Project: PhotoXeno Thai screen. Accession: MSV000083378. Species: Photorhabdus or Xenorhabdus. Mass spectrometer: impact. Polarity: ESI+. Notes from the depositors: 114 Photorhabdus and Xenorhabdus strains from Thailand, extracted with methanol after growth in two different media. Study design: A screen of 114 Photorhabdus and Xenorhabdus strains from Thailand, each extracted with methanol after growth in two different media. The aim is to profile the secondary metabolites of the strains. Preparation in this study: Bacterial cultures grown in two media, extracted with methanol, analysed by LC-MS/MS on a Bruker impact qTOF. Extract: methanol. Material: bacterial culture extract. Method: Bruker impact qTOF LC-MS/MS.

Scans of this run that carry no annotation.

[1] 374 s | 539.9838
Masse 539.985 Int. 167, Masse 537.206 Int. 71, Masse 459.279 Int. 51, Masse 415.254 Int. 60, Masse 371.227 Int. 59, Masse 327.202 Int. 76, Masse 283.176 Int. 83, Masse 239.149 Int. 83, Masse 221.138 Int. 100, Masse 195.123 Int. 55, Masse 177.112 Int. 411, Masse 175.096 Int. 48, Masse 155.098 Int. 57, Masse 155.070 Int. 47, Masse 134.089 Int. 71, Masse 133.085 Int. 1000, Masse 131.070 Int. 60, Masse 113.059 Int. 50

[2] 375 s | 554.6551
Masse 554.650 Int. 105, Masse 459.280 Int. 48, Masse 415.255 Int. 53, Masse 327.202 Int. 48, Masse 287.149 Int. 42, Masse 283.175 Int. 65, Masse 265.164 Int. 53, Masse 239.149 Int. 64, Masse 221.138 Int. 107, Masse 195.122 Int. 49, Masse 177.112 Int. 370, Masse 175.097 Int. 58, Masse 155.099 Int. 42, Masse 155.069 Int. 49, Masse 134.089 Int. 58, Masse 133.085 Int. 1000, Masse 131.069 Int. 68, Masse 113.059 Int. 53

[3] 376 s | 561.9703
Masse 561.969 Int. 1000, Masse 560.299 Int. 153, Masse 559.963 Int. 167, Masse 554.642 Int. 67, Masse 525.288 Int. 68, Masse 481.262 Int. 111, Masse 437.237 Int. 80, Masse 393.208 Int. 75, Masse 349.183 Int. 52, Masse 331.174 Int. 47, Masse 287.149 Int. 54, Masse 221.139 Int. 86, Masse 188.103 Int. 49, Masse 177.112 Int. 294, Masse 166.089 Int. 46, Masse 144.076 Int. 53, Masse 133.085 Int. 686, Masse 131.070 Int. 46

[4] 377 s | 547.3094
Masse 545.283 Int. 99, Masse 525.289 Int. 80, Masse 481.263 Int. 159, Masse 393.209 Int. 72, Masse 305.158 Int. 77, Masse 287.150 Int. 89, Masse 265.164 Int. 81, Masse 243.123 Int. 87, Masse 221.137 Int. 81, Masse 210.117 Int. 83, Masse 188.104 Int. 81, Masse 177.112 Int. 354, Masse 155.097 Int. 91, Masse 155.069 Int. 77, Masse 144.078 Int. 96, Masse 133.085 Int. 1000, Masse 131.069 Int. 123, Masse 124.080 Int. 69

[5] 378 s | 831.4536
Masse 831.451 Int. 448, Masse 459.279 Int. 64, Masse 419.227 Int. 58, Masse 415.251 Int. 118, Masse 371.226 Int. 146, Masse 327.202 Int. 102, Masse 287.148 Int. 69, Masse 283.175 Int. 63, Masse 269.136 Int. 66, Masse 265.162 Int. 67, Masse 243.124 Int. 62, Masse 239.149 Int. 68, Masse 221.140 Int. 114, Masse 177.112 Int. 555, Masse 175.095 Int. 127, Masse 155.069 Int. 76, Masse 133.085 Int. 1000, Masse 131.069 Int. 88

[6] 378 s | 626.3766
Masse 623.990 Int. 143, Masse 622.266 Int. 347, Masse 609.299 Int. 256, Masse 606.330 Int. 149, Masse 605.997 Int. 151, Masse 576.978 Int. 270, Masse 576.642 Int. 206, Masse 481.257 Int. 157, Masse 437.238 Int. 123, Masse 365.169 Int. 210, Masse 361.176 Int. 147, Masse 221.137 Int. 119, Masse 199.125 Int. 163, Masse 177.112 Int. 459, Masse 155.099 Int. 200, Masse 149.071 Int. 119, Masse 133.085 Int. 1000, Masse 102.065 Int. 120

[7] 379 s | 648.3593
Masse 648.361 Int. 177, Masse 606.670 Int. 79, Masse 606.328 Int. 102, Masse 606.002 Int. 80, Masse 265.165 Int. 116, Masse 243.152 Int. 108, Masse 221.138 Int. 345, Masse 199.125 Int. 223, Masse 177.112 Int. 628, Masse 175.097 Int. 48, Masse 155.099 Int. 290, Masse 146.093 Int. 156, Masse 134.090 Int. 59, Masse 133.085 Int. 1000, Masse 131.070 Int. 85, Masse 124.080 Int. 193, Masse 117.090 Int. 48, Masse 102.066 Int. 180

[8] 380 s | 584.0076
Masse 584.002 Int. 126, Masse 525.289 Int. 44, Masse 459.281 Int. 47, Masse 415.253 Int. 54, Masse 371.229 Int. 51, Masse 327.201 Int. 67, Masse 287.149 Int. 54, Masse 283.176 Int. 56, Masse 265.164 Int. 53, Masse 239.149 Int. 64, Masse 221.138 Int. 137, Masse 177.112 Int. 454, Masse 175.097 Int. 64, Masse 155.099 Int. 46, Masse 134.088 Int. 78, Masse 133.085 Int. 1000, Masse 131.069 Int. 84, Masse 113.059 Int. 52

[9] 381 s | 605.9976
Masse 605.994 Int. 1000, Masse 604.324 Int. 165, Masse 603.988 Int. 167, Masse 599.336 Int. 28, Masse 599.001 Int. 46, Masse 598.668 Int. 83, Masse 569.316 Int. 43, Masse 525.286 Int. 44, Masse 481.263 Int. 35, Masse 437.238 Int. 31, Masse 393.208 Int. 29, Masse 305.157 Int. 30, Masse 221.138 Int. 27, Masse 188.104 Int. 31, Masse 177.113 Int. 127, Masse 175.097 Int. 23, Masse 166.090 Int. 28, Masse 133.085 Int. 306

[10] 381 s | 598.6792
Masse 598.675 Int. 95, Masse 581.271 Int. 71, Masse 569.316 Int. 53, Masse 481.263 Int. 47, Masse 365.170 Int. 58, Masse 327.202 Int. 55, Masse 283.175 Int. 61, Masse 265.164 Int. 47, Masse 221.138 Int. 120, Masse 177.112 Int. 374, Masse 175.097 Int. 62, Masse 155.069 Int. 48, Masse 144.077 Int. 45, Masse 134.089 Int. 82, Masse 133.085 Int. 1000, Masse 131.069 Int. 71, Masse 113.058 Int. 46, Masse 95.048 Int. 51

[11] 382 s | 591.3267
Masse 591.319 Int. 900, Masse 589.649 Int. 129, Masse 589.312 Int. 158, Masse 525.290 Int. 68, Masse 481.261 Int. 94, Masse 437.234 Int. 102, Masse 393.209 Int. 79, Masse 371.226 Int. 69, Masse 349.182 Int. 65, Masse 221.139 Int. 102, Masse 188.104 Int. 62, Masse 177.112 Int. 381, Masse 166.091 Int. 75, Masse 155.070 Int. 63, Masse 144.075 Int. 76, Masse 134.089 Int. 66, Masse 133.085 Int. 1000, Masse 131.070 Int. 67

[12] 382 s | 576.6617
Masse 574.972 Int. 99, Masse 574.307 Int. 142, Masse 574.058 Int. 78, Masse 569.313 Int. 109, Masse 525.288 Int. 87, Masse 481.257 Int. 76, Masse 393.206 Int. 73, Masse 309.192 Int. 68, Masse 261.130 Int. 68, Masse 239.152 Int. 86, Masse 221.138 Int. 123, Masse 195.124 Int. 74, Masse 177.112 Int. 537, Masse 144.075 Int. 89, Masse 134.088 Int. 109, Masse 133.085 Int. 1000, Masse 131.070 Int. 95, Masse 111.043 Int. 89

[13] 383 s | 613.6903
Masse 611.655 Int. 57, Masse 525.290 Int. 59, Masse 481.259 Int. 55, Masse 437.235 Int. 65, Masse 415.256 Int. 55, Masse 393.209 Int. 62, Masse 331.174 Int. 72, Masse 327.201 Int. 69, Masse 239.148 Int. 54, Masse 221.138 Int. 125, Masse 188.105 Int. 53, Masse 177.112 Int. 485, Masse 175.097 Int. 53, Masse 166.091 Int. 65, Masse 134.089 Int. 77, Masse 133.085 Int. 1000, Masse 131.069 Int. 78, Masse 113.059 Int. 63

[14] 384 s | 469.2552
Masse 469.256 Int. 355, Masse 265.164 Int. 94, Masse 254.142 Int. 156, Masse 243.151 Int. 178, Masse 232.129 Int. 199, Masse 221.140 Int. 208, Masse 210.116 Int. 235, Masse 199.126 Int. 164, Masse 190.120 Int. 107, Masse 188.103 Int. 354, Masse 177.112 Int. 514, Masse 166.090 Int. 511, Masse 155.099 Int. 319, Masse 146.093 Int. 236, Masse 144.077 Int. 503, Masse 133.085 Int. 1000, Masse 124.080 Int. 383, Masse 102.066 Int. 329

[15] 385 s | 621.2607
Masse 621.262 Int. 1000, Masse 619.333 Int. 20, Masse 618.999 Int. 18, Masse 618.668 Int. 14, Masse 617.268 Int. 13, Masse 613.340 Int. 15, Masse 569.313 Int. 27, Masse 525.290 Int. 24, Masse 515.198 Int. 21, Masse 481.261 Int. 18, Masse 437.236 Int. 21, Masse 393.208 Int. 15, Masse 387.154 Int. 13, Masse 177.111 Int. 35, Masse 144.075 Int. 21, Masse 133.085 Int. 126, Masse 131.070 Int. 13, Masse 113.058 Int. 18

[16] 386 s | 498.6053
Masse 498.606 Int. 1000, Masse 496.937 Int. 90, Masse 496.600 Int. 94, Masse 492.275 Int. 13, Masse 491.946 Int. 13, Masse 491.279 Int. 34, Masse 276.156 Int. 17, Masse 259.109 Int. 38, Masse 254.144 Int. 13, Masse 232.130 Int. 33, Masse 221.136 Int. 12, Masse 210.116 Int. 37, Masse 188.104 Int. 45, Masse 177.113 Int. 47, Masse 166.090 Int. 67, Masse 144.077 Int. 66, Masse 133.085 Int. 62, Masse 124.080 Int. 17

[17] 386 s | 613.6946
Masse 613.692 Int. 67, Masse 599.282 Int. 56, Masse 503.304 Int. 73, Masse 459.280 Int. 57, Masse 415.253 Int. 69, Masse 371.229 Int. 68, Masse 327.203 Int. 74, Masse 309.192 Int. 51, Masse 265.161 Int. 57, Masse 239.150 Int. 81, Masse 221.138 Int. 119, Masse 199.126 Int. 66, Masse 177.112 Int. 460, Masse 175.096 Int. 80, Masse 134.088 Int. 89, Masse 133.085 Int. 1000, Masse 131.069 Int. 58, Masse 113.060 Int. 58

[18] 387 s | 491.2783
Masse 491.279 Int. 164, Masse 265.165 Int. 73, Masse 254.143 Int. 97, Masse 232.129 Int. 177, Masse 221.138 Int. 308, Masse 221.119 Int. 63, Masse 210.117 Int. 136, Masse 199.125 Int. 153, Masse 188.103 Int. 284, Masse 177.112 Int. 472, Masse 168.106 Int. 61, Masse 166.090 Int. 321, Masse 155.099 Int. 290, Masse 146.094 Int. 148, Masse 144.076 Int. 308, Masse 133.085 Int. 1000, Masse 124.080 Int. 319, Masse 102.066 Int. 345

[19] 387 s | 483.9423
Masse 482.259 Int. 100, Masse 276.155 Int. 76, Masse 254.142 Int. 203, Masse 243.151 Int. 89, Masse 232.130 Int. 190, Masse 221.138 Int. 250, Masse 210.116 Int. 194, Masse 199.125 Int. 89, Masse 188.103 Int. 307, Masse 177.112 Int. 503, Masse 168.107 Int. 128, Masse 166.090 Int. 457, Masse 155.098 Int. 226, Masse 146.093 Int. 172, Masse 144.076 Int. 503, Masse 133.085 Int. 1000, Masse 124.080 Int. 238, Masse 102.066 Int. 364

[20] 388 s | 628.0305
Masse 481.263 Int. 48, Masse 459.279 Int. 60, Masse 437.238 Int. 46, Masse 415.253 Int. 39, Masse 371.228 Int. 51, Masse 327.202 Int. 66, Masse 265.166 Int. 40, Masse 239.150 Int. 52, Masse 221.138 Int. 126, Masse 177.112 Int. 373, Masse 175.097 Int. 42, Masse 155.099 Int. 44, Masse 134.089 Int. 54, Masse 133.085 Int. 1000, Masse 131.069 Int. 73, Masse 124.080 Int. 47, Masse 113.059 Int. 51, Masse 102.067 Int. 42

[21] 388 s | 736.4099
Masse 736.414 Int. 598, Masse 309.192 Int. 62, Masse 275.049 Int. 208, Masse 265.165 Int. 109, Masse 243.151 Int. 61, Masse 221.138 Int. 148, Masse 210.115 Int. 57, Masse 199.125 Int. 141, Masse 177.113 Int. 529, Masse 168.107 Int. 59, Masse 166.091 Int. 59, Masse 155.098 Int. 225, Masse 144.043 Int. 101, Masse 134.087 Int. 86, Masse 133.085 Int. 1000, Masse 131.071 Int. 82, Masse 124.080 Int. 127, Masse 102.067 Int. 140

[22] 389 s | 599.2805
Masse 511.949 Int. 150, Masse 511.275 Int. 215, Masse 449.229 Int. 235, Masse 316.060 Int. 146, Masse 275.049 Int. 333, Masse 259.107 Int. 145, Masse 233.129 Int. 415, Masse 217.108 Int. 227, Masse 215.119 Int. 228, Masse 177.112 Int. 302, Masse 173.081 Int. 276, Masse 155.069 Int. 438, Masse 149.072 Int. 167, Masse 145.047 Int. 190, Masse 144.044 Int. 1000, Masse 133.085 Int. 470, Masse 123.090 Int. 164, Masse 111.044 Int. 209

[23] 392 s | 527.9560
Masse 527.957 Int. 1000, Masse 526.292 Int. 55, Masse 525.955 Int. 72, Masse 521.297 Int. 22, Masse 520.964 Int. 28, Masse 520.630 Int. 34, Masse 254.143 Int. 48, Masse 232.128 Int. 32, Masse 221.138 Int. 27, Masse 210.117 Int. 58, Masse 188.103 Int. 90, Masse 177.112 Int. 84, Masse 166.090 Int. 80, Masse 155.098 Int. 27, Masse 144.076 Int. 70, Masse 133.085 Int. 122, Masse 124.079 Int. 60, Masse 102.066 Int. 35

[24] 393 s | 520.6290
Masse 265.163 Int. 108, Masse 243.151 Int. 147, Masse 232.129 Int. 46, Masse 221.138 Int. 276, Masse 210.116 Int. 69, Masse 199.126 Int. 278, Masse 188.103 Int. 70, Masse 177.112 Int. 592, Masse 168.107 Int. 108, Masse 166.090 Int. 107, Masse 155.099 Int. 367, Masse 146.093 Int. 216, Masse 144.076 Int. 69, Masse 134.088 Int. 62, Masse 133.085 Int. 1000, Masse 124.080 Int. 365, Masse 111.072 Int. 49, Masse 102.066 Int. 344

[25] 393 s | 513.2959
Masse 276.155 Int. 115, Masse 275.049 Int. 94, Masse 265.165 Int. 132, Masse 254.142 Int. 101, Masse 232.130 Int. 169, Masse 221.139 Int. 281, Masse 210.116 Int. 247, Masse 199.125 Int. 142, Masse 188.103 Int. 442, Masse 177.112 Int. 511, Masse 168.107 Int. 129, Masse 166.091 Int. 432, Masse 155.099 Int. 305, Masse 146.094 Int. 179, Masse 144.076 Int. 448, Masse 133.085 Int. 1000, Masse 124.080 Int. 327, Masse 102.066 Int. 289

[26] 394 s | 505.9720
Masse 309.190 Int. 67, Masse 265.164 Int. 127, Masse 243.152 Int. 161, Masse 221.139 Int. 369, Masse 199.125 Int. 323, Masse 190.120 Int. 35, Masse 178.115 Int. 38, Masse 177.112 Int. 617, Masse 168.106 Int. 85, Masse 155.099 Int. 417, Masse 146.093 Int. 211, Masse 144.043 Int. 31, Masse 134.088 Int. 37, Masse 133.085 Int. 1000, Masse 124.080 Int. 392, Masse 117.089 Int. 83, Masse 111.072 Int. 30, Masse 102.066 Int. 388

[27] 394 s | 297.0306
Masse 297.030 Int. 92, Masse 253.038 Int. 101, Masse 252.117 Int. 115, Masse 177.997 Int. 113, Masse 154.073 Int. 88, Masse 145.048 Int. 178, Masse 144.079 Int. 197, Masse 144.043 Int. 1000, Masse 143.063 Int. 105, Masse 134.095 Int. 120, Masse 134.004 Int. 143, Masse 130.066 Int. 153, Masse 120.080 Int. 94, Masse 119.072 Int. 214, Masse 116.048 Int. 296, Masse 115.054 Int. 145, Masse 105.068 Int. 184, Masse 103.053 Int. 99

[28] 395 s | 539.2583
Masse 232.129 Int. 71, Masse 227.128 Int. 78, Masse 221.139 Int. 101, Masse 210.115 Int. 82, Masse 199.125 Int. 58, Masse 188.103 Int. 146, Masse 177.112 Int. 387, Masse 168.106 Int. 51, Masse 166.090 Int. 305, Masse 155.098 Int. 135, Masse 146.093 Int. 199, Masse 144.076 Int. 477, Masse 134.089 Int. 72, Masse 133.085 Int. 1000, Masse 124.080 Int. 375, Masse 117.091 Int. 53, Masse 111.072 Int. 53, Masse 102.066 Int. 536

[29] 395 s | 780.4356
Masse 780.433 Int. 244, Masse 353.214 Int. 116, Masse 275.049 Int. 156, Masse 265.166 Int. 147, Masse 243.154 Int. 208, Masse 232.130 Int. 148, Masse 221.138 Int. 250, Masse 219.124 Int. 161, Masse 199.126 Int. 132, Masse 178.119 Int. 113, Masse 177.112 Int. 548, Masse 155.098 Int. 298, Masse 146.095 Int. 158, Masse 133.086 Int. 1000, Masse 131.071 Int. 255, Masse 124.081 Int. 176, Masse 113.058 Int. 166, Masse 102.066 Int. 190

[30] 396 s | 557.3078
Masse 557.308 Int. 1000, Masse 555.650 Int. 79, Masse 555.302 Int. 89, Masse 550.314 Int. 27, Masse 549.980 Int. 43, Masse 276.156 Int. 23, Masse 254.143 Int. 27, Masse 232.129 Int. 41, Masse 221.139 Int. 35, Masse 210.116 Int. 66, Masse 188.103 Int. 76, Masse 177.113 Int. 74, Masse 166.090 Int. 102, Masse 155.098 Int. 22, Masse 144.076 Int. 105, Masse 133.085 Int. 131, Masse 124.079 Int. 28, Masse 102.066 Int. 32

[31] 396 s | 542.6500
Masse 276.155 Int. 82, Masse 265.164 Int. 116, Masse 254.143 Int. 111, Masse 243.151 Int. 145, Masse 232.129 Int. 250, Masse 221.138 Int. 355, Masse 210.116 Int. 305, Masse 199.125 Int. 185, Masse 188.103 Int. 398, Masse 177.112 Int. 546, Masse 168.107 Int. 118, Masse 166.090 Int. 411, Masse 155.099 Int. 238, Masse 146.094 Int. 211, Masse 144.076 Int. 392, Masse 133.085 Int. 1000, Masse 124.079 Int. 275, Masse 102.066 Int. 265

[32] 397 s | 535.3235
Masse 309.191 Int. 48, Masse 265.165 Int. 115, Masse 243.152 Int. 215, Masse 221.138 Int. 359, Masse 199.125 Int. 324, Masse 190.119 Int. 52, Masse 178.114 Int. 37, Masse 177.112 Int. 681, Masse 168.107 Int. 107, Masse 155.099 Int. 398, Masse 146.093 Int. 201, Masse 144.077 Int. 56, Masse 134.087 Int. 44, Masse 133.085 Int. 1000, Masse 124.080 Int. 395, Masse 117.090 Int. 48, Masse 111.072 Int. 50, Masse 102.066 Int. 326

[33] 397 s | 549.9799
Masse 265.165 Int. 149, Masse 243.152 Int. 148, Masse 232.128 Int. 53, Masse 221.138 Int. 330, Masse 210.116 Int. 59, Masse 199.125 Int. 275, Masse 188.103 Int. 71, Masse 177.112 Int. 630, Masse 168.107 Int. 114, Masse 166.090 Int. 77, Masse 155.099 Int. 373, Masse 146.093 Int. 189, Masse 144.076 Int. 92, Masse 133.085 Int. 1000, Masse 131.069 Int. 52, Masse 124.080 Int. 343, Masse 111.072 Int. 63, Masse 102.066 Int. 283

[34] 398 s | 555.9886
Masse 276.155 Int. 98, Masse 265.164 Int. 125, Masse 254.142 Int. 165, Masse 243.150 Int. 110, Masse 232.129 Int. 169, Masse 221.139 Int. 298, Masse 210.116 Int. 228, Masse 199.125 Int. 215, Masse 188.103 Int. 393, Masse 177.112 Int. 593, Masse 168.107 Int. 126, Masse 166.090 Int. 448, Masse 155.098 Int. 227, Masse 146.093 Int. 202, Masse 144.076 Int. 388, Masse 133.085 Int. 1000, Masse 124.080 Int. 286, Masse 102.066 Int. 244

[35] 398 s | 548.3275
Masse 309.192 Int. 70, Masse 265.165 Int. 177, Masse 243.151 Int. 195, Masse 221.138 Int. 420, Masse 199.125 Int. 311, Masse 190.121 Int. 42, Masse 177.112 Int. 694, Masse 168.107 Int. 88, Masse 166.091 Int. 43, Masse 155.099 Int. 391, Masse 146.093 Int. 244, Masse 144.076 Int. 45, Masse 134.088 Int. 43, Masse 133.085 Int. 1000, Masse 131.070 Int. 56, Masse 124.080 Int. 353, Masse 117.090 Int. 54, Masse 102.066 Int. 296

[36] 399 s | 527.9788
Masse 489.268 Int. 190, Masse 463.255 Int. 306, Masse 245.136 Int. 177, Masse 227.125 Int. 290, Masse 221.137 Int. 491, Masse 210.115 Int. 327, Masse 199.126 Int. 247, Masse 189.100 Int. 193, Masse 188.103 Int. 180, Masse 177.112 Int. 748, Masse 167.087 Int. 236, Masse 166.089 Int. 458, Masse 146.093 Int. 249, Masse 145.078 Int. 287, Masse 144.076 Int. 231, Masse 133.084 Int. 1000, Masse 124.079 Int. 563, Masse 102.067 Int. 485

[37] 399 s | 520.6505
Masse 518.208 Int. 206, Masse 517.943 Int. 189, Masse 489.271 Int. 241, Masse 281.099 Int. 234, Masse 275.050 Int. 182, Masse 243.151 Int. 350, Masse 221.138 Int. 476, Masse 199.124 Int. 392, Masse 188.103 Int. 192, Masse 177.113 Int. 969, Masse 168.105 Int. 206, Masse 166.090 Int. 301, Masse 155.099 Int. 615, Masse 146.094 Int. 479, Masse 144.076 Int. 290, Masse 133.086 Int. 1000, Masse 124.080 Int. 479, Masse 102.067 Int. 185

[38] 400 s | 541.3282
Masse 539.259 Int. 1000, Masse 411.212 Int. 213, Masse 393.202 Int. 308, Masse 373.184 Int. 437, Masse 277.120 Int. 123, Masse 263.148 Int. 159, Masse 245.139 Int. 511, Masse 228.130 Int. 122, Masse 227.127 Int. 620, Masse 221.138 Int. 125, Masse 177.112 Int. 182, Masse 166.089 Int. 116, Masse 149.069 Int. 146, Masse 144.076 Int. 166, Masse 133.085 Int. 472, Masse 129.053 Int. 170, Masse 124.080 Int. 205, Masse 102.066 Int. 202

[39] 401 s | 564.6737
Masse 309.192 Int. 46, Masse 287.178 Int. 54, Masse 265.163 Int. 122, Masse 243.151 Int. 205, Masse 221.138 Int. 366, Masse 199.125 Int. 283, Masse 177.112 Int. 683, Masse 175.096 Int. 46, Masse 168.107 Int. 104, Masse 155.099 Int. 383, Masse 146.093 Int. 218, Masse 134.088 Int. 51, Masse 133.085 Int. 1000, Masse 131.069 Int. 65, Masse 124.080 Int. 333, Masse 117.090 Int. 65, Masse 111.072 Int. 46, Masse 102.066 Int. 260

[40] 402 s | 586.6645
Masse 586.658 Int. 925, Masse 585.007 Int. 125, Masse 265.164 Int. 126, Masse 254.142 Int. 172, Masse 232.129 Int. 248, Masse 221.138 Int. 309, Masse 210.116 Int. 324, Masse 199.125 Int. 176, Masse 188.103 Int. 469, Masse 177.112 Int. 681, Masse 168.107 Int. 116, Masse 166.090 Int. 512, Masse 155.099 Int. 202, Masse 146.093 Int. 145, Masse 144.076 Int. 487, Masse 133.085 Int. 1000, Masse 124.080 Int. 286, Masse 102.066 Int. 184

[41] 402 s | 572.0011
Masse 276.156 Int. 111, Masse 265.165 Int. 114, Masse 254.142 Int. 127, Masse 243.151 Int. 147, Masse 232.129 Int. 127, Masse 221.137 Int. 295, Masse 210.115 Int. 219, Masse 199.125 Int. 167, Masse 188.103 Int. 302, Masse 177.112 Int. 708, Masse 168.108 Int. 100, Masse 166.090 Int. 349, Masse 155.099 Int. 225, Masse 146.093 Int. 203, Masse 144.077 Int. 265, Masse 133.085 Int. 1000, Masse 124.080 Int. 317, Masse 102.066 Int. 253

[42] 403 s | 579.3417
Masse 309.191 Int. 74, Masse 265.164 Int. 147, Masse 243.151 Int. 202, Masse 221.138 Int. 406, Masse 199.125 Int. 285, Masse 188.103 Int. 52, Masse 177.112 Int. 705, Masse 168.106 Int. 99, Masse 166.091 Int. 54, Masse 155.099 Int. 378, Masse 146.093 Int. 224, Masse 144.076 Int. 79, Masse 134.088 Int. 57, Masse 133.085 Int. 1000, Masse 131.070 Int. 65, Masse 124.080 Int. 325, Masse 117.090 Int. 53, Masse 102.066 Int. 339

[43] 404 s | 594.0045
Masse 309.190 Int. 59, Masse 265.164 Int. 158, Masse 243.151 Int. 203, Masse 221.138 Int. 345, Masse 210.116 Int. 60, Masse 199.125 Int. 292, Masse 188.103 Int. 83, Masse 177.112 Int. 657, Masse 168.107 Int. 104, Masse 166.090 Int. 114, Masse 155.098 Int. 358, Masse 146.093 Int. 212, Masse 144.076 Int. 92, Masse 133.085 Int. 1000, Masse 131.069 Int. 54, Masse 124.080 Int. 344, Masse 117.090 Int. 58, Masse 102.066 Int. 298

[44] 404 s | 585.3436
Masse 265.165 Int. 131, Masse 254.143 Int. 140, Masse 243.150 Int. 159, Masse 232.130 Int. 245, Masse 221.138 Int. 319, Masse 210.116 Int. 257, Masse 199.125 Int. 220, Masse 188.102 Int. 410, Masse 177.112 Int. 595, Masse 168.106 Int. 116, Masse 166.090 Int. 430, Masse 155.098 Int. 316, Masse 146.093 Int. 259, Masse 144.076 Int. 312, Masse 133.085 Int. 1000, Masse 124.080 Int. 279, Masse 117.091 Int. 144, Masse 102.066 Int. 299

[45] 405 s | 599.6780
Masse 276.155 Int. 116, Masse 265.165 Int. 154, Masse 254.142 Int. 195, Masse 243.150 Int. 122, Masse 232.130 Int. 187, Masse 221.138 Int. 317, Masse 210.116 Int. 244, Masse 199.125 Int. 207, Masse 188.103 Int. 339, Masse 177.112 Int. 521, Masse 168.107 Int. 106, Masse 166.090 Int. 476, Masse 155.098 Int. 201, Masse 146.093 Int. 163, Masse 144.076 Int. 423, Masse 133.085 Int. 1000, Masse 124.079 Int. 310, Masse 102.066 Int. 224

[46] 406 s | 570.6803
Masse 553.272 Int. 247, Masse 472.008 Int. 137, Masse 443.237 Int. 125, Masse 309.145 Int. 129, Masse 243.152 Int. 182, Masse 232.128 Int. 163, Masse 221.137 Int. 231, Masse 199.124 Int. 141, Masse 177.113 Int. 586, Masse 175.098 Int. 151, Masse 166.089 Int. 245, Masse 155.098 Int. 314, Masse 146.092 Int. 516, Masse 144.077 Int. 190, Masse 133.085 Int. 1000, Masse 124.079 Int. 167, Masse 123.059 Int. 169, Masse 102.067 Int. 239

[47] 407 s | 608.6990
Masse 309.190 Int. 77, Masse 287.177 Int. 58, Masse 265.164 Int. 189, Masse 243.152 Int. 231, Masse 221.139 Int. 518, Masse 199.125 Int. 380, Masse 190.119 Int. 61, Masse 177.112 Int. 738, Masse 168.107 Int. 95, Masse 166.089 Int. 60, Masse 155.098 Int. 403, Masse 146.093 Int. 234, Masse 134.088 Int. 48, Masse 133.085 Int. 1000, Masse 131.070 Int. 60, Masse 124.080 Int. 358, Masse 117.090 Int. 68, Masse 102.066 Int. 330

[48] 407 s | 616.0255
Masse 265.166 Int. 138, Masse 254.142 Int. 137, Masse 243.150 Int. 89, Masse 232.130 Int. 197, Masse 221.138 Int. 222, Masse 210.116 Int. 213, Masse 199.126 Int. 140, Masse 188.103 Int. 391, Masse 177.112 Int. 571, Masse 168.106 Int. 138, Masse 166.089 Int. 287, Masse 155.098 Int. 190, Masse 146.093 Int. 197, Masse 144.076 Int. 393, Masse 133.085 Int. 1000, Masse 124.080 Int. 300, Masse 117.090 Int. 104, Masse 102.066 Int. 190

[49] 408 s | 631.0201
Masse 631.020 Int. 735, Masse 629.034 Int. 140, Masse 265.164 Int. 154, Masse 254.143 Int. 247, Masse 243.151 Int. 144, Masse 232.129 Int. 280, Masse 221.138 Int. 342, Masse 210.116 Int. 295, Masse 199.125 Int. 194, Masse 188.103 Int. 386, Masse 177.112 Int. 681, Masse 166.090 Int. 502, Masse 155.098 Int. 228, Masse 146.093 Int. 202, Masse 144.077 Int. 491, Masse 133.085 Int. 1000, Masse 124.080 Int. 305, Masse 102.066 Int. 210

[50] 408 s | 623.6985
Masse 309.192 Int. 62, Masse 287.177 Int. 64, Masse 265.165 Int. 183, Masse 243.151 Int. 260, Masse 221.138 Int. 394, Masse 210.116 Int. 57, Masse 199.125 Int. 343, Masse 190.121 Int. 57, Masse 188.103 Int. 59, Masse 177.112 Int. 666, Masse 168.107 Int. 94, Masse 166.090 Int. 63, Masse 155.098 Int. 421, Masse 146.093 Int. 227, Masse 133.085 Int. 1000, Masse 124.080 Int. 317, Masse 117.090 Int. 91, Masse 102.066 Int. 237

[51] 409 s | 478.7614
Masse 478.762 Int. 120, Masse 265.164 Int. 73, Masse 243.152 Int. 84, Masse 232.130 Int. 75, Masse 221.138 Int. 265, Masse 210.116 Int. 76, Masse 199.125 Int. 142, Masse 188.103 Int. 114, Masse 177.112 Int. 499, Masse 168.107 Int. 128, Masse 166.090 Int. 129, Masse 155.098 Int. 340, Masse 146.093 Int. 278, Masse 144.077 Int. 127, Masse 134.088 Int. 65, Masse 133.085 Int. 1000, Masse 124.080 Int. 509, Masse 102.066 Int. 452

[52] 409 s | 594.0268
Masse 265.165 Int. 98, Masse 254.141 Int. 104, Masse 243.153 Int. 233, Masse 232.130 Int. 97, Masse 221.138 Int. 509, Masse 210.116 Int. 175, Masse 199.126 Int. 258, Masse 177.112 Int. 711, Masse 168.107 Int. 103, Masse 166.087 Int. 140, Masse 155.097 Int. 521, Masse 146.092 Int. 136, Masse 144.077 Int. 166, Masse 133.085 Int. 1000, Masse 131.069 Int. 153, Masse 124.080 Int. 456, Masse 117.090 Int. 151, Masse 102.066 Int. 179

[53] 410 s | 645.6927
Masse 645.695 Int. 638, Masse 643.710 Int. 139, Masse 276.156 Int. 139, Masse 265.164 Int. 154, Masse 254.142 Int. 224, Masse 243.150 Int. 170, Masse 232.129 Int. 267, Masse 221.139 Int. 269, Masse 210.116 Int. 296, Masse 188.103 Int. 382, Masse 177.112 Int. 670, Masse 166.090 Int. 490, Masse 155.098 Int. 235, Masse 146.094 Int. 186, Masse 144.076 Int. 433, Masse 133.085 Int. 1000, Masse 124.079 Int. 253, Masse 102.066 Int. 194

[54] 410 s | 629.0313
Masse 301.843 Int. 115, Masse 265.165 Int. 179, Masse 254.143 Int. 170, Masse 243.150 Int. 150, Masse 232.128 Int. 135, Masse 221.139 Int. 272, Masse 210.117 Int. 317, Masse 199.126 Int. 187, Masse 188.103 Int. 288, Masse 177.112 Int. 725, Masse 168.108 Int. 114, Masse 166.091 Int. 313, Masse 155.098 Int. 198, Masse 146.093 Int. 223, Masse 144.076 Int. 307, Masse 133.086 Int. 1000, Masse 124.079 Int. 244, Masse 102.067 Int. 258

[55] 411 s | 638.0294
Masse 309.192 Int. 81, Masse 287.177 Int. 83, Masse 265.165 Int. 182, Masse 243.151 Int. 229, Masse 221.138 Int. 355, Masse 199.126 Int. 316, Masse 188.103 Int. 54, Masse 178.116 Int. 52, Masse 177.112 Int. 662, Masse 175.097 Int. 61, Masse 168.107 Int. 127, Masse 155.099 Int. 335, Masse 146.093 Int. 223, Masse 134.089 Int. 58, Masse 133.085 Int. 1000, Masse 124.080 Int. 260, Masse 117.090 Int. 79, Masse 102.066 Int. 298

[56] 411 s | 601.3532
Masse 598.975 Int. 375, Masse 597.966 Int. 292, Masse 525.986 Int. 200, Masse 328.182 Int. 151, Masse 325.028 Int. 131, Masse 273.034 Int. 159, Masse 265.165 Int. 125, Masse 243.153 Int. 167, Masse 232.131 Int. 175, Masse 221.136 Int. 290, Masse 206.776 Int. 123, Masse 199.124 Int. 194, Masse 177.112 Int. 423, Masse 166.090 Int. 218, Masse 146.027 Int. 131, Masse 133.085 Int. 1000, Masse 124.078 Int. 119, Masse 102.066 Int. 403

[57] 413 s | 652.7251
Masse 287.179 Int. 73, Masse 273.033 Int. 69, Masse 265.164 Int. 111, Masse 243.151 Int. 223, Masse 221.139 Int. 435, Masse 199.125 Int. 290, Masse 190.122 Int. 84, Masse 188.103 Int. 71, Masse 177.112 Int. 767, Masse 168.107 Int. 126, Masse 166.092 Int. 55, Masse 155.098 Int. 393, Masse 146.093 Int. 234, Masse 133.085 Int. 1000, Masse 131.070 Int. 100, Masse 124.080 Int. 336, Masse 117.089 Int. 85, Masse 102.067 Int. 195

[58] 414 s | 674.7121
Masse 674.710 Int. 595, Masse 525.245 Int. 136, Masse 276.155 Int. 132, Masse 254.143 Int. 191, Masse 232.128 Int. 216, Masse 227.128 Int. 225, Masse 221.138 Int. 419, Masse 210.117 Int. 347, Masse 199.124 Int. 187, Masse 188.104 Int. 440, Masse 177.112 Int. 731, Masse 166.090 Int. 564, Masse 155.098 Int. 195, Masse 146.093 Int. 177, Masse 144.076 Int. 462, Masse 133.085 Int. 1000, Masse 124.080 Int. 299, Masse 102.066 Int. 172

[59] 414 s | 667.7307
Masse 649.294 Int. 134, Masse 521.250 Int. 136, Masse 373.186 Int. 155, Masse 309.191 Int. 128, Masse 265.165 Int. 235, Masse 243.151 Int. 289, Masse 227.128 Int. 181, Masse 221.138 Int. 482, Masse 199.125 Int. 305, Masse 177.112 Int. 811, Masse 168.107 Int. 125, Masse 155.098 Int. 356, Masse 146.093 Int. 320, Masse 133.085 Int. 1000, Masse 131.070 Int. 94, Masse 124.080 Int. 291, Masse 117.090 Int. 138, Masse 102.066 Int. 216

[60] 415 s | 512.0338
Masse 265.164 Int. 110, Masse 243.151 Int. 132, Masse 221.139 Int. 278, Masse 210.115 Int. 47, Masse 199.125 Int. 236, Masse 190.119 Int. 65, Masse 177.112 Int. 626, Masse 168.107 Int. 151, Masse 166.090 Int. 60, Masse 155.099 Int. 369, Masse 146.093 Int. 322, Masse 144.075 Int. 65, Masse 134.089 Int. 41, Masse 133.085 Int. 1000, Masse 131.069 Int. 42, Masse 124.080 Int. 438, Masse 117.090 Int. 43, Masse 102.066 Int. 463

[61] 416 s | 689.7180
Masse 689.727 Int. 257, Masse 276.156 Int. 122, Masse 265.164 Int. 164, Masse 254.142 Int. 161, Masse 243.152 Int. 163, Masse 232.130 Int. 116, Masse 221.138 Int. 322, Masse 210.117 Int. 278, Masse 199.125 Int. 195, Masse 188.103 Int. 394, Masse 177.112 Int. 652, Masse 166.090 Int. 465, Masse 155.099 Int. 203, Masse 146.093 Int. 112, Masse 144.077 Int. 319, Masse 133.085 Int. 1000, Masse 124.080 Int. 149, Masse 102.066 Int. 180

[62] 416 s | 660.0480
Masse 607.386 Int. 177, Masse 587.035 Int. 129, Masse 552.519 Int. 131, Masse 273.033 Int. 394, Masse 265.142 Int. 142, Masse 231.058 Int. 209, Masse 221.137 Int. 246, Masse 211.111 Int. 159, Masse 199.127 Int. 272, Masse 190.120 Int. 168, Masse 188.103 Int. 257, Masse 177.112 Int. 259, Masse 168.107 Int. 203, Masse 166.091 Int. 135, Masse 155.098 Int. 625, Masse 146.094 Int. 218, Masse 133.085 Int. 1000, Masse 124.080 Int. 316

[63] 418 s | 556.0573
Masse 556.058 Int. 1000, Masse 554.304 Int. 97, Masse 276.156 Int. 99, Masse 254.142 Int. 170, Masse 235.793 Int. 102, Masse 232.130 Int. 211, Masse 221.138 Int. 172, Masse 210.116 Int. 260, Masse 199.125 Int. 126, Masse 188.104 Int. 374, Masse 177.112 Int. 402, Masse 166.090 Int. 456, Masse 155.099 Int. 145, Masse 146.093 Int. 146, Masse 144.076 Int. 363, Masse 133.085 Int. 722, Masse 124.079 Int. 184, Masse 102.066 Int. 180

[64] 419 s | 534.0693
Masse 373.186 Int. 151, Masse 265.164 Int. 187, Masse 263.149 Int. 68, Masse 243.151 Int. 157, Masse 227.128 Int. 161, Masse 221.138 Int. 313, Masse 199.125 Int. 287, Masse 190.120 Int. 79, Masse 188.103 Int. 64, Masse 177.112 Int. 638, Masse 168.107 Int. 150, Masse 155.099 Int. 409, Masse 146.093 Int. 323, Masse 144.076 Int. 64, Masse 134.088 Int. 71, Masse 133.085 Int. 1000, Masse 124.080 Int. 528, Masse 102.066 Int. 465

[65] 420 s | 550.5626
Masse 265.164 Int. 106, Masse 254.144 Int. 81, Masse 243.150 Int. 106, Masse 232.129 Int. 131, Masse 221.138 Int. 261, Masse 210.116 Int. 156, Masse 199.126 Int. 167, Masse 190.120 Int. 70, Masse 188.103 Int. 246, Masse 177.112 Int. 538, Masse 168.107 Int. 160, Masse 166.090 Int. 302, Masse 155.098 Int. 288, Masse 146.093 Int. 283, Masse 144.076 Int. 259, Masse 133.085 Int. 1000, Masse 124.080 Int. 378, Masse 102.066 Int. 328

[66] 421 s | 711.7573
Masse 557.184 Int. 115, Masse 473.275 Int. 135, Masse 265.163 Int. 188, Masse 243.151 Int. 198, Masse 221.138 Int. 341, Masse 211.114 Int. 130, Masse 199.125 Int. 124, Masse 188.102 Int. 151, Masse 177.112 Int. 533, Masse 168.108 Int. 160, Masse 166.090 Int. 156, Masse 155.098 Int. 185, Masse 133.086 Int. 1000, Masse 131.068 Int. 111, Masse 124.079 Int. 211, Masse 123.060 Int. 109, Masse 117.089 Int. 121, Masse 102.066 Int. 152

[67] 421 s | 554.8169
Masse 309.191 Int. 50, Masse 265.165 Int. 167, Masse 243.151 Int. 144, Masse 221.138 Int. 323, Masse 199.125 Int. 266, Masse 190.120 Int. 59, Masse 188.104 Int. 64, Masse 177.112 Int. 598, Masse 168.106 Int. 148, Masse 166.090 Int. 68, Masse 155.098 Int. 400, Masse 146.093 Int. 318, Masse 144.076 Int. 54, Masse 134.088 Int. 53, Masse 133.085 Int. 1000, Masse 124.080 Int. 498, Masse 117.090 Int. 70, Masse 102.066 Int. 413

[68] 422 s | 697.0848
Masse 309.173 Int. 177, Masse 289.050 Int. 155, Masse 288.026 Int. 291, Masse 265.165 Int. 304, Masse 261.031 Int. 146, Masse 244.131 Int. 196, Masse 221.138 Int. 247, Masse 199.124 Int. 427, Masse 177.113 Int. 354, Masse 175.095 Int. 155, Masse 166.089 Int. 279, Masse 155.099 Int. 206, Masse 146.092 Int. 196, Masse 144.077 Int. 149, Masse 133.085 Int. 1000, Masse 124.080 Int. 212, Masse 123.061 Int. 218, Masse 102.067 Int. 240

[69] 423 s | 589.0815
Masse 589.078 Int. 788, Masse 276.156 Int. 125, Masse 254.142 Int. 192, Masse 232.129 Int. 224, Masse 221.139 Int. 259, Masse 221.119 Int. 130, Masse 210.116 Int. 246, Masse 199.124 Int. 162, Masse 188.103 Int. 368, Masse 177.112 Int. 578, Masse 168.107 Int. 132, Masse 166.090 Int. 396, Masse 155.099 Int. 265, Masse 146.093 Int. 242, Masse 144.076 Int. 428, Masse 133.085 Int. 1000, Masse 124.080 Int. 354, Masse 102.066 Int. 312

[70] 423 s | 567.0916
Masse 309.192 Int. 51, Masse 265.164 Int. 130, Masse 243.151 Int. 168, Masse 221.139 Int. 365, Masse 199.125 Int. 270, Masse 190.120 Int. 84, Masse 188.103 Int. 64, Masse 177.112 Int. 661, Masse 175.097 Int. 52, Masse 168.107 Int. 147, Masse 166.090 Int. 67, Masse 155.098 Int. 366, Masse 146.093 Int. 313, Masse 144.076 Int. 61, Masse 133.085 Int. 1000, Masse 124.080 Int. 474, Masse 117.090 Int. 60, Masse 102.066 Int. 444

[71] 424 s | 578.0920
Masse 309.192 Int. 59, Masse 265.165 Int. 161, Masse 243.151 Int. 148, Masse 221.138 Int. 355, Masse 199.125 Int. 304, Masse 190.120 Int. 84, Masse 188.103 Int. 81, Masse 177.112 Int. 660, Masse 168.107 Int. 159, Masse 166.089 Int. 94, Masse 155.098 Int. 356, Masse 146.093 Int. 294, Masse 144.076 Int. 90, Masse 133.085 Int. 1000, Masse 131.070 Int. 63, Masse 124.080 Int. 489, Masse 117.090 Int. 65, Masse 102.066 Int. 399

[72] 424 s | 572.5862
Masse 265.163 Int. 156, Masse 243.150 Int. 111, Masse 232.129 Int. 104, Masse 221.138 Int. 265, Masse 210.116 Int. 111, Masse 199.125 Int. 216, Masse 190.120 Int. 99, Masse 188.103 Int. 169, Masse 177.112 Int. 664, Masse 168.107 Int. 146, Masse 166.090 Int. 314, Masse 155.099 Int. 313, Masse 146.093 Int. 343, Masse 144.076 Int. 219, Masse 133.085 Int. 1000, Masse 131.069 Int. 94, Masse 124.080 Int. 573, Masse 102.066 Int. 377

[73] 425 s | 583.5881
Masse 265.165 Int. 134, Masse 254.143 Int. 96, Masse 243.151 Int. 136, Masse 232.129 Int. 106, Masse 221.138 Int. 337, Masse 210.116 Int. 158, Masse 199.125 Int. 274, Masse 190.120 Int. 104, Masse 188.103 Int. 217, Masse 177.112 Int. 668, Masse 168.107 Int. 135, Masse 166.090 Int. 257, Masse 155.098 Int. 374, Masse 146.093 Int. 307, Masse 144.076 Int. 245, Masse 133.085 Int. 1000, Masse 124.080 Int. 400, Masse 102.066 Int. 432

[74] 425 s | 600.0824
Masse 600.083 Int. 169, Masse 265.164 Int. 151, Masse 243.152 Int. 159, Masse 232.130 Int. 108, Masse 221.138 Int. 322, Masse 210.116 Int. 96, Masse 199.125 Int. 227, Masse 190.120 Int. 81, Masse 188.103 Int. 152, Masse 177.112 Int. 635, Masse 168.107 Int. 144, Masse 166.089 Int. 179, Masse 155.098 Int. 326, Masse 146.093 Int. 318, Masse 144.077 Int. 186, Masse 133.085 Int. 1000, Masse 124.080 Int. 467, Masse 102.066 Int. 369
